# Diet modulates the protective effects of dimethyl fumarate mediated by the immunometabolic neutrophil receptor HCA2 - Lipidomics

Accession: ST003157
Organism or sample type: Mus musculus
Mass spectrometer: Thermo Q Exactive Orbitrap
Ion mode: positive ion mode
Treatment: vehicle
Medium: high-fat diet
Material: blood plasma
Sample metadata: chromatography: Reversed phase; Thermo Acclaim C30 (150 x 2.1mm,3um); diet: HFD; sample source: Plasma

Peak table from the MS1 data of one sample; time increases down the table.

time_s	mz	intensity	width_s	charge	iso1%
905	638.572	1.1e6	15	-	-
905	880.601	1.0e6	17	1	57
905	823.157	6.6e5	12	-	-
905	1690.319	6.1e5	15	1	125
905	576.570	5.5e5	9	-	-
905	906.615	5.4e5	22	1	44
908	1574.330	2.8e6	12	1	97
908	756.591	2.0e6	15	1	54
908	1430.187	1.8e6	12	1	91
908	825.622	1.8e6	15	1	51
908	1202.983	1.3e6	9	2	154
908	1664.297	1.2e6	9	1	137
908	750.576	1.1e6	15	1	38
908	1237.980	1.1e6	9	-	-
908	810.152	1.1e6	15	-	-
908	894.628	9.1e5	20	1	57
908	819.694	8.5e5	15	1	67
908	1215.990	8.1e5	12	2	199
908	1609.297	7.9e5	30	1	131
908	867.609	7.8e5	17	1	47
908	891.658	7.3e5	17	-	-
908	769.657	7.1e5	15	-	-
908	1249.980	6.8e5	12	2	160
908	604.536	4.3e5	12	-	-
908	959.641	4.2e5	19	1	69
908	844.147	4.1e5	12	-	-
908	962.542	3.8e5	14	-	-
908	771.642	3.7e5	19	-	-
908	962.616	3.4e5	22	1	65
908	1027.628	3.4e5	19	-	-
908	865.650	3.3e5	22	-	-
908	846.717	3.3e5	17	-	-
908	878.139	2.8e5	14	-	-
908	830.567	2.0e5	20	-	-
910	877.638	9.8e6	17	1	50
910	641.586	4.4e6	12	1	44
910	822.633	4.2e6	17	1	47
910	804.586	2.9e6	12	1	53
910	839.700	2.2e6	14	1	53
910	945.626	2.2e6	17	1	65
910	1569.268	1.6e6	12	1	104
910	826.568	1.4e6	14	1	49
910	1013.613	1.3e6	19	1	63
910	1591.248	1.1e6	15	1	83
910	1081.601	8.1e5	18	1	62
910	787.571	6.8e5	15	-	-
910	1615.234	6.4e5	8	-	-
910	861.684	6.3e5	17	-	-
910	894.558	5.7e5	14	-	-
910	870.636	4.2e5	17	-	-
910	1617.263	3.7e5	12	-	-
910	1003.584	2.7e5	13	-	-
910	1030.601	2.6e5	15	1	68
910	1163.604	2.2e5	15	-	-
914	1619.327	6.6e6	8	1	111
914	892.680	4.2e6	15	1	58
914	628.603	2.3e6	13	1	47
914	852.683	2.1e6	44	1	54
914	1645.344	1.5e6	8	1	84
914	646.613	1.3e6	13	1	45
914	1455.257	9.9e5	11	-	-
914	914.661	9.7e5	13	1	49
914	1012.736	6.2e5	11	1	90
914	1632.309	4.9e5	11	1	129
914	1149.590	4.4e5	18	-	-
914	833.586	3.8e5	42	-	-
914	610.592	2.3e5	11	-	-
916	630.619	5.7e6	11	1	49
916	668.595	4.5e6	13	1	45
916	1642.338	1.3e6	11	-	-
916	612.608	9.3e5	11	-	-
916	890.621	3.9e5	15	-	-
916	1036.625	2.7e5	9	-	-
919	1195.843	3.4e5	6	1	69
919	693.543	3.4e5	11	1	62
919	1217.823	3.2e5	11	1	69
919	551.444	2.0e5	8	-	-
921	996.743	1.1e6	13	1	62
925	529.462	4.1e6	14	1	37
925	671.523	3.2e6	12	1	42
925	569.455	1.2e6	12	1	39
925	545.457	6.9e5	12	-	-
925	473.399	5.9e5	12	1	36
925	555.582	4.5e5	12	1	36
925	687.497	2.8e5	9	1	42
927	758.607	6.0e6	10	1	44
927	604.603	5.6e6	13	1	45
927	970.727	3.0e6	13	1	67
927	666.568	2.1e6	12	1	47
927	617.587	1.8e6	10	1	42
927	642.580	1.5e6	10	1	41
927	780.590	1.2e6	12	1	47
927	1590.311	1.2e6	8	1	110
927	586.592	9.5e5	10	1	44
927	1593.319	6.8e5	10	1	70
927	802.572	6.4e5	12	1	44
927	602.588	6.1e5	10	1	42
927	874.633	5.1e5	10	1	58
927	546.463	4.7e5	12	-	-
927	828.588	4.6e5	12	1	41
